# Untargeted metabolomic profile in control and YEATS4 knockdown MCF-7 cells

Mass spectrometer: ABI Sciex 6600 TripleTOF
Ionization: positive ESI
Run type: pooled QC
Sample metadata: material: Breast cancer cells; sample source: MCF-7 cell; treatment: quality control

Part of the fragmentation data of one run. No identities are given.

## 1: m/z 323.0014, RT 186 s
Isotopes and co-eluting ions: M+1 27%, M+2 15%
dominant, over 50%: 240.995
major, 15 to 50%: 98.981
minor, 4 to 15%: 73.078 104.995 114.071 124.011 136.084 144.053 166.080 196.017 205.174 217.874 220.850 222.923 223.103 223.244 223.969 224.860 225.157 225.948 227.158 227.915 249.226 259.005 290.271 305.144 306.203 315.761

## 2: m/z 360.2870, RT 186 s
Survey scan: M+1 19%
dominant, over 50%: 85.028 360.290
major, 15 to 50%: 60.083 163.155 214.963 260.969 283.196
minor, 4 to 15%: 42.984 59.059 69.074 98.975 103.034 144.107 145.047 181.161 191.239 201.058 232.978 241.002 256.993 257.113 258.953 268.801 271.135 307.766 319.102 323.128 327.654

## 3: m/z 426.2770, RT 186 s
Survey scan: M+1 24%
dominant, over 50%: 285.250
major, 15 to 50%: 44.052 85.027 283.970 319.981 365.216
minor, 4 to 15%: 43.918 53.057 62.063 68.091 95.092 109.104 125.129 148.041 230.018 247.866 254.263 265.017 265.766 266.834 274.031 275.156 275.753 280.050 309.913 312.980 365.968 374.810

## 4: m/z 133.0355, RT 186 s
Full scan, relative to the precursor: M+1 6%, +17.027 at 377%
dominant, over 50%: 54.991 71.953
major, 15 to 50%: 41.038 41.932 43.020 43.990 44.980 49.012 52.926 56.966 58.033 59.065 61.016 62.986 65.025 69.049 73.067 74.937 75.881 76.930 79.061 80.107 80.975 88.956 90.914 92.949 96.962 100.077

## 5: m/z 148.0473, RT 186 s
dominant, over 50%: 58.995
major, 15 to 50%: 44.051 85.011
minor, 4 to 15%: 42.033 57.988 86.991
trace, up to 4%: 44.982 68.050 76.026 102.041 105.003

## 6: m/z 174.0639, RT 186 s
dominant, over 50%: 130.068
minor, 4 to 15%: 56.053 58.996 61.013 70.066 74.933 77.041 85.010 104.054 156.071 157.082
trace, up to 4%: 43.022 45.971 46.984 56.973 71.934 90.085 91.059 101.049 102.037 103.054 117.059 118.069 119.072 123.859 124.891 128.050 145.079

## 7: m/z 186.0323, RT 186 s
dominant, over 50%: 113.005 130.069
major, 15 to 50%: 43.028 44.052 47.060 48.013 57.058 70.068 83.075 83.996 84.993 86.013 98.100 98.978 102.974 103.972 106.066 108.960 109.082 111.050 130.840 131.063 131.900 133.079 137.830 138.057 168.049 182.854

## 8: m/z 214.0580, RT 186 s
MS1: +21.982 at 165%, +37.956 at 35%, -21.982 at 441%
dominant, over 50%: 176.795 181.076
major, 15 to 50%: 98.971 106.065 141.013 141.973 144.819 145.082 147.138 148.830 149.911 150.036 150.900 151.076 153.177 153.849 154.106 154.939 155.187 156.196 156.862 159.049 160.089 161.962 165.980 166.830 192.850 198.102

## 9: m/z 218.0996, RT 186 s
dominant, over 50%: 145.081
major, 15 to 50%: 147.060
minor, 4 to 15%: 118.068 128.059
trace, up to 4%: 74.027 74.934 98.979 130.069 146.068 156.073 157.089 173.079

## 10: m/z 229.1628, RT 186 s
dominant, over 50%: 84.083
minor, 4 to 15%: 43.055 55.012 65.975 74.937 98.976 105.986 119.007 143.179 144.846 145.082 146.059 146.923 147.066 147.910 149.011 150.073 155.005 157.063 160.046 161.863 162.891 165.848 177.817 183.122 193.096 211.237 214.854

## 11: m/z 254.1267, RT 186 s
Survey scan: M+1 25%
dominant, over 50%: 212.086 213.088 226.090
major, 15 to 50%: 70.064 73.039 73.879 74.932 87.047 96.084 98.071 102.132 107.920 125.912 128.082 134.961 140.009 164.944 166.071 166.961 171.215 172.213 172.860 173.030 173.202 198.124 202.758 208.126 237.167

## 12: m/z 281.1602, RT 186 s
dominant, over 50%: 134.062 136.067 152.073
major, 15 to 50%: 86.099 149.024 150.031 151.031 163.090 175.011 254.124
minor, 4 to 15%: 57.069 73.033 81.968 84.082 85.030 124.080 128.032 161.129 187.101 187.911 190.129 191.117 198.983 206.966 219.166 221.145 263.208 268.803

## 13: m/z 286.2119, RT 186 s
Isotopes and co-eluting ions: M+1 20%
dominant, over 50%: 85.029
minor, 4 to 15%: 60.081 97.101 136.064 142.075 144.104
trace, up to 4%: 59.048 83.084 95.089 105.055 125.101 130.068 137.073 138.071 159.949 175.002 176.063 178.836 180.983 181.142 183.036 184.840 205.076 220.058 266.151 268.914 269.050 276.982

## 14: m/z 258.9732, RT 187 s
dominant, over 50%: 98.978
major, 15 to 50%: 99.984 110.039 140.069
minor, 4 to 15%: 100.975 103.041 112.085 120.031 125.059 129.058 133.919 162.105 162.809 167.199 168.882 169.038 169.156 175.123 176.082 176.943 179.030 179.990 181.189 183.851 184.095 184.213 221.038 221.994

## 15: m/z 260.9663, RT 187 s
dominant, over 50%: 98.976
major, 15 to 50%: 40.944 44.058 65.949 82.997 99.980 102.973 116.898 130.039 137.989 139.006 140.000 141.048 141.856 158.033 160.949 161.094 163.049 177.969 179.899 182.170 183.050 183.923 184.131 185.907 197.012 216.108 243.132

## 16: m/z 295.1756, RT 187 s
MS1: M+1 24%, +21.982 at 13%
dominant, over 50%: 136.081
major, 15 to 50%: 86.100 98.975 119.050 168.871 180.016
minor, 4 to 15%: 44.052 45.032 59.047 61.958 91.055 105.918 112.079 121.100 137.069 147.046 148.046 158.033 178.038 179.099 190.081 192.185 208.079 209.883 212.862 249.806 255.010 260.101

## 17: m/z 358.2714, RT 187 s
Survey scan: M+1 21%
dominant, over 50%: 256.971
major, 15 to 50%: 85.030
minor, 4 to 15%: 60.082 69.049 81.072 95.089 98.979 103.041 116.962 137.142 144.102 145.054 161.143 166.069 180.983 190.125 192.994 193.935 212.989 214.969 228.276 247.039 250.023 256.203 274.995 341.057
trace, up to 4%: 223.049 223.280

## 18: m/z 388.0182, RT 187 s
dominant, over 50%: 85.029 111.047 129.060
major, 15 to 50%: 57.071 98.976 101.064 133.090 147.071 256.978
minor, 4 to 15%: 71.087 83.053 109.104 130.864 136.067 145.047 153.064 155.145 186.032 214.957 230.872 267.177 276.098 310.945 311.238 317.226 327.979 358.269 369.993

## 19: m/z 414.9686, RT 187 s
dominant, over 50%: 256.973
minor, 4 to 15%: 179.214 268.117 269.786 271.330 272.071 273.871 274.986 275.119 276.082 278.938 279.098 281.295 285.176 286.959 288.187 288.912 293.685 294.765 296.951 310.239 312.928 317.725 318.151 326.215 341.314 357.150 383.913

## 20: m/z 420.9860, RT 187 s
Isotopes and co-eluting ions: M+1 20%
dominant, over 50%: 256.971
major, 15 to 50%: 49.914 64.026 85.069 87.067 97.935 104.993 147.845 180.992 203.090 219.782 262.992 265.271 289.091 294.869 329.128 337.712 338.991
minor, 4 to 15%: 277.228 278.265 279.229 281.885 283.958 284.721 286.141 287.131 287.686 291.042

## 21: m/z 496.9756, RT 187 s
dominant, over 50%: 256.975 338.989
major, 15 to 50%: 41.944 47.948 72.880 79.995 148.923 170.820 184.194 258.241 269.728 279.824 301.243 303.202 342.226 349.058 370.669 370.915 394.870 397.777 398.142 414.987 416.265 426.289 436.496 462.551 464.766 474.212

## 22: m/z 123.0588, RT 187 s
dominant, over 50%: 42.036 80.051
major, 15 to 50%: 78.036
minor, 4 to 15%: 41.029 53.041 81.050 106.031 123.061
trace, up to 4%: 40.020 43.979 47.922 49.010 52.022 53.989 59.987 65.035 65.972 67.006 68.049 69.066 73.908 74.030 79.045 82.056 82.870 94.072 96.044 114.905

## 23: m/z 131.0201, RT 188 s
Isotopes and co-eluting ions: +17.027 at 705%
dominant, over 50%: 70.069 77.039 80.053
major, 15 to 50%: 41.036 44.052 44.980 46.003 46.976 48.065 49.000 49.906 53.039 53.949 55.980 56.964 58.054 58.893 58.994 59.922 62.885 63.918 64.912 71.073 78.044 85.078 86.039 99.130 123.058

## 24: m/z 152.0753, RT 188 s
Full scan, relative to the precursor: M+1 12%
dominant, over 50%: 92.052 108.086
major, 15 to 50%: 65.040 93.060 107.073 152.078
minor, 4 to 15%: 67.053 70.062 77.044 78.053 79.057 80.051 81.072 97.051 106.070 108.954 110.060 120.051 124.078 129.057 143.812
trace, up to 4%: 40.970 42.033 42.921 45.034 45.952 48.068 49.028

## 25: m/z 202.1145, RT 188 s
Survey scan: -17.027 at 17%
dominant, over 50%: 69.070 100.976 102.971
major, 15 to 50%: 55.053 65.021 68.036 78.035 79.050 81.047 83.011 86.036 92.051 93.073 97.108 98.027 98.975 101.954 106.065 107.063 108.082 114.092 121.114 129.944 130.074 135.175 157.084 161.086 194.775

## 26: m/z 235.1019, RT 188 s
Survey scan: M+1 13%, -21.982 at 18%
dominant, over 50%: 55.055 56.962 69.068 174.096
major, 15 to 50%: 57.075 65.046 65.987 82.034 83.052 84.055 96.896 97.103 98.976 122.044 136.072 137.053 147.031 148.115 148.824 151.023 151.896 154.990 156.076 158.061 160.883 161.099 175.054 181.806

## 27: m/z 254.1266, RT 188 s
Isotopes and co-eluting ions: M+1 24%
dominant, over 50%: 254.127
minor, 4 to 15%: 87.047 87.920 157.068 212.082 213.086
trace, up to 4%: 60.049 96.084 113.949 117.007 124.114 137.046 138.162 158.985 160.094 164.129 166.027 167.063 168.087 169.162 174.096 174.931 175.123 180.133 209.133 210.140 226.128 239.954

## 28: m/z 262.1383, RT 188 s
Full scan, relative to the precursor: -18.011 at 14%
dominant, over 50%: 95.051 98.028 124.081 142.092 202.114 254.124
major, 15 to 50%: 43.016 46.071 61.054 74.021 102.968 104.919 107.029 112.077 114.065 116.041 158.042 161.067 164.059 175.013 180.116 184.097 193.032 197.968 199.029 203.148 206.097 213.096

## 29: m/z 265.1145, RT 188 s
dominant, over 50%: 136.064
major, 15 to 50%: 82.030
minor, 4 to 15%: 112.040 148.065 178.079 217.091
trace, up to 4%: 70.032 177.077 230.074

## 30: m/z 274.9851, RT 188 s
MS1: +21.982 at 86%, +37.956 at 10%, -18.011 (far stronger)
dominant, over 50%: 136.064
major, 15 to 50%: 82.030 98.975
minor, 4 to 15%: 56.966 59.062 63.897 64.951 86.034 112.964 130.891 156.097 165.991 178.087 181.791 183.192 184.099 185.034 187.796 187.988 190.079 190.919 191.045 192.918 193.030 195.836 229.088 230.102 256.960

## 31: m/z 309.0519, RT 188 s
dominant, over 50%: 59.062
major, 15 to 50%: 136.064
minor, 4 to 15%: 42.030 44.943 45.963 64.926 73.069 80.948 85.906 93.902 98.976 114.125 123.083 126.030 136.875 140.004 142.008 152.059 170.073 183.012 185.999 186.957 207.984 211.779 226.018 227.027 241.760 249.075

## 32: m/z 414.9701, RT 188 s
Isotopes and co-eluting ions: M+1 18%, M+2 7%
dominant, over 50%: 256.973
major, 15 to 50%: 59.061 86.094 98.978 136.067 137.073 163.033 175.013 185.136 205.009 217.163 255.154 268.103 274.990 280.097 281.227 289.156 312.916 332.961 347.275 355.004 358.827 373.947
minor, 4 to 15%: 277.836 282.100 282.218 284.942 286.186

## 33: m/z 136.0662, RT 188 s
dominant, over 50%: 119.040
major, 15 to 50%: 67.031 92.027 136.067
minor, 4 to 15%: 94.045 109.055
trace, up to 4%: 65.016 77.045 91.060

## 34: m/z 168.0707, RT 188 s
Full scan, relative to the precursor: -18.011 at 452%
dominant, over 50%: 94.066 150.057
major, 15 to 50%: 67.055 95.070 106.067 119.040 122.064
minor, 4 to 15%: 45.036 53.040 65.042 77.040 79.051 81.047 89.061 93.058 123.069 136.066 148.043 151.066
trace, up to 4%: 41.040 44.052 57.984 68.057 70.882 73.993 78.009 80.058 82.949

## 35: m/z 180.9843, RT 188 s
dominant, over 50%: 98.979
minor, 4 to 15%: 54.988 71.953

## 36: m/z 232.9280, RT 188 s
dominant, over 50%: 98.981
major, 15 to 50%: 52.896 53.946 59.048 69.045 82.054 91.055 92.970 102.059 104.077 109.941 150.054 154.946 158.102 159.065 162.848 164.199 166.121 167.190 168.196 168.924 169.189 169.932 171.035 172.046 173.192 174.055 187.095

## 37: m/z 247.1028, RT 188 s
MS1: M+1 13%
dominant, over 50%: 98.979 136.066
minor, 4 to 15%: 41.041 43.983 46.066 56.052 74.007 83.036 84.047 85.867 112.040 116.986 118.066 119.098 121.040 123.981 126.027 139.114 144.040 146.062 148.070 174.074 176.067 190.938 202.078 214.829 219.108 221.890

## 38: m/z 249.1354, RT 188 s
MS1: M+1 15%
dominant, over 50%: 56.051 61.012 72.084
major, 15 to 50%: 55.057 74.958 80.947 104.057 105.982 106.967 136.064 199.229
minor, 4 to 15%: 57.038 74.068 83.040 87.022 95.070 109.099 117.041 118.089 127.091 130.074 137.063 150.067 153.048 155.114 158.107 160.014 161.988

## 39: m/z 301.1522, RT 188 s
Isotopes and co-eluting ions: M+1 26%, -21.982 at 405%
dominant, over 50%: 98.976
major, 15 to 50%: 58.905 70.068 72.081 87.027 98.063 108.086 113.091 121.958 130.066 130.894 136.059 143.046 151.088 180.953 181.104 192.947 202.024 203.044 205.047 214.940 218.954 240.976 254.055 257.124 275.944 294.268 301.153

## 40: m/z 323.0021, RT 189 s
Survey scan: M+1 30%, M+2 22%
dominant, over 50%: 240.997
major, 15 to 50%: 98.978
minor, 4 to 15%: 73.078 105.001 114.078 124.020 144.084 174.083 191.043 208.225 223.135 240.247 241.303 245.154 250.114 253.061 259.005 259.190 263.000 263.222 272.815 306.207
trace, up to 4%: 215.206 216.890 218.202 218.891 222.019 224.137

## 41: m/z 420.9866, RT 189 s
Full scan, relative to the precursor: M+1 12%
dominant, over 50%: 104.998 256.973
major, 15 to 50%: 72.082 73.078 84.909 87.979 98.981 163.182 180.990 203.158 206.057 229.169 240.995 246.915 262.989 283.958 286.143 288.762 306.198 309.719 319.880 323.212 338.991 339.095 354.292 359.416 360.968 376.269

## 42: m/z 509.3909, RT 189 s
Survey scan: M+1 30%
dominant, over 50%: 184.083
major, 15 to 50%: 109.104 132.079 150.138 194.920 196.042 215.856 231.104 251.289 331.027 332.984 335.952 338.652 339.007 340.348 343.068 372.345 378.992 379.211 381.744 382.260 382.458 388.747 430.815 433.717 451.100 478.942 509.396

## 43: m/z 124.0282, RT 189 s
dominant, over 50%: 42.034
minor, 4 to 15%: 83.000 111.007
trace, up to 4%: 43.039 54.986 79.040

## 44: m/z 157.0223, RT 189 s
dominant, over 50%: 54.986 74.933 98.979
major, 15 to 50%: 71.952
minor, 4 to 15%: 56.051 56.963 70.070 83.058 84.025 86.867 95.062 97.060 98.050 103.057 115.962 130.071 140.055
trace, up to 4%: 44.012 46.009 48.010 53.972 58.075 61.035 61.949 67.020 71.070 73.958 85.915

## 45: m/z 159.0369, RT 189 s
dominant, over 50%: 54.986 98.976
major, 15 to 50%: 71.956
minor, 4 to 15%: 45.917 46.074 48.012 63.024 63.945 68.045 73.987 74.098 74.934 76.931 77.943 80.016 82.056 83.052 86.059 95.062 99.102 105.001 117.058 119.877 123.958 129.866 131.068 142.065 144.052

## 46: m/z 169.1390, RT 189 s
dominant, over 50%: 96.048
major, 15 to 50%: 57.071 74.930 81.045 95.067 98.050 98.981 109.076 126.129 151.062
minor, 4 to 15%: 41.040 42.049 44.060 48.045 54.046 64.959 68.055 69.034 94.067 107.067 108.083 110.101 113.064 123.071 124.069 132.089 134.060 152.055

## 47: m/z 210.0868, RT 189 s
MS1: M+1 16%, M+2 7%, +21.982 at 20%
dominant, over 50%: 70.066 88.078 106.088 210.085
major, 15 to 50%: 44.051 59.051 100.077 118.091 123.013 152.075
minor, 4 to 15%: 41.042 45.034 57.035 81.048 82.058 92.056 96.048 108.058 113.070 115.956 128.117 137.021 148.043 150.057 151.128 164.115 166.070 187.817

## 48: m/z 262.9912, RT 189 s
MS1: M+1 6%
dominant, over 50%: 104.992 232.086
major, 15 to 50%: 98.981 199.106 222.080 233.096 245.097
minor, 4 to 15%: 78.989 101.953 102.978 110.906 116.030 164.048 172.795 172.944 174.101 175.009 178.075 179.097 190.059 191.053 200.115 217.830 219.104 219.957 227.179 234.075 246.156

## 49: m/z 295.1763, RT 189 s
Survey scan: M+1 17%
dominant, over 50%: 86.098 136.077
minor, 4 to 15%: 60.068 78.096 81.053 91.059 98.976 102.974 104.983 109.861 113.120 119.053 127.124 137.071 149.028 165.070 182.102 190.077 192.080 193.045 197.057 198.021 198.892 199.033 202.242 234.960 246.044 263.103

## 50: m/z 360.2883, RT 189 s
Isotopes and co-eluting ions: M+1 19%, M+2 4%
dominant, over 50%: 85.030
major, 15 to 50%: 60.082
minor, 4 to 15%: 59.060 72.083 83.087 86.102 103.047 107.084 115.058 135.115 136.085 137.056 141.916 144.106 145.054 154.939 163.157 169.092 178.194 181.161 201.124 212.272 214.961 231.100 257.785 258.973 260.309 267.121

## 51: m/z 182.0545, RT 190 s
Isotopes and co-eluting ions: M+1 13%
dominant, over 50%: 98.979 99.981
major, 15 to 50%: 137.051
minor, 4 to 15%: 46.066 54.986 55.984 58.950 59.051 71.952 82.063 83.004 86.065 96.070 101.011 101.987 111.007 122.014 130.045 139.130 141.040
trace, up to 4%: 43.065 44.051 46.903 113.117 115.989 116.864 117.096 117.903
